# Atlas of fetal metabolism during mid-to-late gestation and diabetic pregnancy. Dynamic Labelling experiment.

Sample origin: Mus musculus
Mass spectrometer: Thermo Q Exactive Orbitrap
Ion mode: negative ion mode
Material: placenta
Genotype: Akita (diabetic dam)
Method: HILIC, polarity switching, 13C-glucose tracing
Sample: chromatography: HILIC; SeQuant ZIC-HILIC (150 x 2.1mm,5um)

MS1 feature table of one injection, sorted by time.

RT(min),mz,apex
4.73,182.048,1.6e4
4.78,173.055,1.8e5
4.78,160.060,1.3e5
4.78,81.044,1.1e5
4.78,880.542,9.5e4
4.78,142.065,9.3e4
4.78,763.463,9.0e4
4.78,198.990,8.2e4
4.78,295.149,7.1e4
4.78,134.081,7.0e4
4.78,646.385,6.5e4
4.78,267.084,6.0e4
4.78,141.065,5.9e4
4.78,159.091,5.7e4
4.78,613.288,4.9e4
4.78,156.062,4.2e4
4.78,551.288,4.0e4
4.78,443.122,3.9e4
4.78,204.078,3.7e4
4.78,419.062,3.6e4
4.78,200.103,3.5e4
4.78,746.341,3.3e4
4.78,265.056,3.1e4
4.78,281.030,3.0e4
4.78,262.053,3.0e4
4.78,181.035,2.9e4
4.78,302.034,2.9e4
4.78,156.065,2.8e4
4.78,220.081,2.7e4
4.78,150.021,2.5e4
4.78,157.075,2.5e4
4.78,162.075,2.3e4
4.78,184.107,2.3e4
4.78,414.169,2.3e4
4.78,116.933,2.2e4
4.78,635.271,2.1e4
4.78,437.072,2.0e4
4.78,170.094,2.0e4
4.78,266.089,1.9e4
4.78,213.076,1.9e4
4.78,250.144,1.9e4
4.78,200.053,1.9e4
4.78,226.107,1.9e4
4.78,265.077,1.8e4
4.78,174.076,1.8e4
4.78,94.982,1.8e4
4.78,242.113,1.7e4
4.78,186.054,1.7e4
4.78,172.096,1.6e4
4.78,215.054,1.5e4
4.78,207.049,1.5e4
4.78,114.957,1.4e4
4.78,178.992,1.4e4
4.78,150.000,1.3e4
4.78,146.986,1.3e4
4.83,196.027,1.5e5
4.83,118.049,1.1e5
4.83,116.066,9.2e4
4.83,434.210,8.1e4
4.83,529.306,7.8e4
4.83,86.023,7.6e4
4.83,125.034,6.5e4
4.83,730.367,5.9e4
4.83,317.131,5.8e4
4.83,847.445,5.4e4
4.83,245.113,5.0e4
4.83,117.067,4.8e4
4.83,128.070,4.6e4
4.83,863.419,4.1e4
4.83,168.040,4.1e4
4.83,401.113,3.8e4
4.83,512.184,3.7e4
4.83,267.033,3.6e4
4.83,116.076,3.6e4
4.83,134.971,3.5e4
4.83,127.050,3.4e4
4.83,154.060,3.4e4
4.83,249.046,3.3e4
4.83,997.621,3.0e4
4.83,158.059,3.0e4
4.83,212.058,2.9e4
4.83,211.082,2.8e4
4.83,964.524,2.7e4
4.83,159.065,2.6e4
4.83,668.367,2.5e4
4.83,496.210,2.4e4
4.83,518.192,2.4e4
4.83,278.027,2.3e4
4.83,127.013,2.3e4
4.83,166.059,2.2e4
4.83,450.184,2.0e4
4.83,143.045,1.9e4
4.83,113.070,1.8e4
4.83,116.077,1.8e4
4.83,283.132,1.8e4
4.83,215.091,1.6e4
4.83,197.092,1.6e4
4.83,752.349,1.6e4
4.83,139.000,1.5e4
4.83,227.091,1.5e4
4.83,195.050,1.4e4
4.83,130.930,1.4e4
4.83,155.070,1.3e4
4.88,433.192,1.1e5
4.88,300.009,7.5e4
4.88,357.124,7.0e4
4.88,246.108,6.8e4
4.88,240.045,6.7e4
4.88,151.031,6.6e4
4.88,103.039,6.5e4
4.88,373.098,6.1e4
4.88,417.087,6.1e4
4.88,140.070,5.9e4
4.88,252.022,5.3e4
4.88,256.019,5.3e4
4.88,338.108,4.9e4
4.88,151.030,4.8e4
4.88,284.035,4.5e4
4.88,629.262,3.9e4
4.88,235.007,3.7e4
4.88,201.087,3.5e4
4.88,222.034,3.3e4
4.88,238.009,3.2e4
4.88,307.083,3.2e4
4.88,290.087,3.1e4
4.88,192.101,2.9e4
4.88,534.166,2.8e4
4.88,319.149,2.8e4
4.88,170.081,2.6e4
4.88,651.244,2.5e4
4.88,196.055,2.1e4
4.88,312.090,1.9e4
4.88,127.971,1.7e4
4.88,201.075,1.7e4
4.88,262.144,1.3e4
4.93,108.019,1.3e5
4.93,152.022,1.1e5
4.93,188.981,6.2e4
4.93,161.055,4.2e4
4.93,315.983,2.8e4
4.93,150.017,2.2e4
4.93,187.060,2.0e4
4.93,94.976,1.8e4
4.93,433.061,1.7e4
4.93,99.018,1.6e4
4.93,138.054,1.2e4
4.98,337.965,4.0e4
4.98,343.113,3.8e4
4.98,321.991,3.2e4
4.98,108.028,3.2e4
4.98,278.001,3.0e4
4.98,132.029,1.6e4
4.98,228.973,1.5e4
4.98,167.511,1.4e4
4.98,125.899,1.1e4
4.98,72.008,1.1e4
5.04,119.033,4.7e4
5.04,302.053,3.6e4
5.04,166.046,2.2e4
5.04,376.117,2.1e4
5.04,177.039,1.3e4
5.04,166.956,1.3e4
5.04,100.002,9.4e3
5.09,110.060,1.3e5
5.09,244.904,1.1e5
5.09,188.938,5.3e4
5.09,310.876,4.2e4
5.09,254.033,4.1e4
5.09,226.038,3.4e4
5.09,92.049,2.6e4
5.09,432.814,2.5e4
5.09,228.931,2.4e4
5.09,176.031,2.2e4
5.09,253.905,1.7e4
5.09,206.948,1.6e4
5.09,350.868,1.5e4
5.09,328.848,1.5e4
5.09,175.023,9.2e3
5.14,260.879,1.9e5
5.14,128.009,1.8e5
5.14,326.850,1.1e5
5.14,292.165,9.5e4
5.14,382.816,7.6e4
5.14,222.097,5.6e4
5.14,464.761,5.4e4
5.14,448.788,4.8e4
5.14,366.842,4.2e4
5.14,269.879,3.9e4
5.14,504.754,2.2e4
5.14,192.005,2.0e4
5.14,586.699,1.7e4
5.14,309.871,1.7e4
5.14,253.085,1.7e4
5.14,248.079,1.3e4
5.14,122.023,1.1e4
5.20,163.060,1.8e5
5.20,131.045,7.5e4
5.20,212.022,5.4e4
5.20,178.932,5.3e4
5.20,166.016,5.0e4
